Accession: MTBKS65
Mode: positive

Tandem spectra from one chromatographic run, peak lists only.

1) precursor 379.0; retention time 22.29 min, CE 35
mz=311.0 int=10000; mz=310.0 int=3276

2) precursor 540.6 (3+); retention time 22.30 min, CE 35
mz=736.5 int=10000; mz=654.8 int=3601; mz=525.9 int=1678; mz=523.4 int=1827; mz=519.8 int=4548; mz=512.2 int=2040; mz=497.3 int=2803; mz=385.3 int=1782; mz=373.4 int=1725; mz=369.2 int=4106

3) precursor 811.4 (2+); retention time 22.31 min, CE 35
mz=1222.5 int=1065; mz=1165.5 int=2026; mz=1164.5 int=1222; mz=788.2 int=1787; mz=737.5 int=3333; mz=736.7 int=10000; mz=722.8 int=1450; mz=680.9 int=1281; mz=680.2 int=5688; mz=666.4 int=1669

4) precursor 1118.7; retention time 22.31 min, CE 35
mz=1100.2 int=3987; mz=1082.8 int=2693; mz=1072.4 int=10000; mz=1028.3 int=5156

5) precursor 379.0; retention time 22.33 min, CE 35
mz=311.0 int=10000; mz=310.0 int=3191

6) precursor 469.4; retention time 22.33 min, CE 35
mz=454.1 int=3328; mz=452.8 int=8389; mz=452.1 int=10000; mz=451.1 int=7471; mz=439.4 int=7563; mz=427.6 int=4133; mz=393.0 int=3938; mz=379.2 int=4536; mz=329.3 int=2939; mz=247.3 int=7095

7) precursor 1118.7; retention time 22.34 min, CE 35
mz=1100.2 int=10000; mz=1059.9 int=1517; mz=894.2 int=2795; mz=892.3 int=2883; mz=330.0 int=5278

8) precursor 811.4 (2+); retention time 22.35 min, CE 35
mz=1165.6 int=1106; mz=1164.6 int=1613; mz=1065.5 int=812; mz=788.1 int=2264; mz=737.5 int=1884; mz=736.6 int=10000; mz=722.6 int=1329; mz=680.5 int=3352; mz=679.8 int=2783; mz=666.1 int=1310

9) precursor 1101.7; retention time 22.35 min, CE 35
mz=1083.6 int=2491; mz=1043.4 int=1598; mz=970.5 int=493; mz=892.4 int=733; mz=665.3 int=10000; mz=647.3 int=3074; mz=607.3 int=748; mz=514.4 int=395; mz=486.2 int=586; mz=485.3 int=1718

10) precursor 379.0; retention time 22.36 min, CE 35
mz=311.0 int=10000; mz=310.0 int=3799

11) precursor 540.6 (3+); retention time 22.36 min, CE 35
mz=737.2 int=2351; mz=736.3 int=10000; mz=525.2 int=3477; mz=498.4 int=2261; mz=470.5 int=1359; mz=468.2 int=3945; mz=456.8 int=2354; mz=291.4 int=2725; mz=202.9 int=1488; mz=175.1 int=2220

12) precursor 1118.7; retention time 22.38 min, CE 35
mz=1086.4 int=6177; mz=1075.0 int=5981; mz=1068.3 int=2372; mz=1054.6 int=2769; mz=972.0 int=4783; mz=840.2 int=10000

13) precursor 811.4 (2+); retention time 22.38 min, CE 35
mz=1222.6 int=811; mz=1165.6 int=1395; mz=1164.6 int=1099; mz=788.2 int=1144; mz=737.4 int=2406; mz=736.7 int=10000; mz=722.7 int=1095; mz=681.0 int=1133; mz=680.2 int=4546; mz=666.1 int=1075

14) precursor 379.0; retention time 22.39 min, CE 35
mz=311.0 int=10000; mz=310.0 int=4216

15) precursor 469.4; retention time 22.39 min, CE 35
mz=452.2 int=2004; mz=450.9 int=8989; mz=441.9 int=1891; mz=438.7 int=3447; mz=424.9 int=3110; mz=423.0 int=8418; mz=412.6 int=10000; mz=405.4 int=2053; mz=353.1 int=3159; mz=339.6 int=4150

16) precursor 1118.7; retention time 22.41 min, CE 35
mz=1096.6 int=9976; mz=1086.6 int=10000; mz=890.4 int=6392

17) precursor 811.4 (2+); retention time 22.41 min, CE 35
mz=1165.6 int=2041; mz=1164.5 int=1420; mz=788.7 int=1447; mz=788.0 int=1071; mz=737.0 int=10000; mz=736.4 int=4365; mz=723.1 int=1165; mz=681.0 int=1393; mz=680.2 int=5034; mz=666.1 int=1276

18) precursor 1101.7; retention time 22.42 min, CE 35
mz=1083.5 int=3381; mz=1043.5 int=2179; mz=970.3 int=656; mz=892.4 int=520; mz=665.2 int=10000; mz=647.3 int=3381; mz=607.2 int=1177; mz=486.2 int=711; mz=485.2 int=1622; mz=339.1 int=599

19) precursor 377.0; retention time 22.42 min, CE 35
mz=309.0 int=10000; mz=308.0 int=2974

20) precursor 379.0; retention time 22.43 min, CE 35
mz=310.9 int=10000; mz=310.0 int=3064

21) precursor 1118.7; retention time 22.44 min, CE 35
mz=1058.9 int=6738; mz=861.7 int=10000; mz=860.7 int=7876

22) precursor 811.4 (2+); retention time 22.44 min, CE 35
mz=1165.6 int=1428; mz=1164.5 int=1470; mz=1065.4 int=804; mz=788.5 int=1593; mz=737.5 int=2744; mz=736.7 int=10000; mz=722.7 int=1042; mz=680.2 int=4976; mz=666.6 int=993; mz=665.8 int=811

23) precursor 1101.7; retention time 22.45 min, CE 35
mz=1083.6 int=2961; mz=1043.4 int=2072; mz=970.4 int=573; mz=892.4 int=589; mz=891.5 int=676; mz=665.3 int=10000; mz=647.2 int=3184; mz=607.2 int=998; mz=486.2 int=730; mz=485.3 int=1844

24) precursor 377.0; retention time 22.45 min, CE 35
mz=309.0 int=10000; mz=308.0 int=3167

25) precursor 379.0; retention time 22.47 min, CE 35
mz=310.9 int=10000; mz=310.0 int=3120

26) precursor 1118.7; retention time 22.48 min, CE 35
mz=1082.5 int=10000; mz=1072.2 int=6318; mz=894.3 int=1461

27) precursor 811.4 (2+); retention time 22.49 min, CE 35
mz=1222.6 int=997; mz=1165.6 int=1818; mz=1164.6 int=959; mz=788.2 int=2292; mz=737.5 int=3394; mz=736.7 int=10000; mz=723.1 int=1230; mz=681.0 int=1134; mz=680.2 int=5332; mz=666.2 int=1616

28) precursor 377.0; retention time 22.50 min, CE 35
mz=309.0 int=10000; mz=308.1 int=3462

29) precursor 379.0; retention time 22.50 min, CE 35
mz=311.0 int=10000; mz=310.0 int=3042

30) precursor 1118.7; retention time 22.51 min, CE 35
mz=1091.8 int=10000; mz=922.3 int=1223; mz=759.2 int=4338; mz=666.7 int=2441
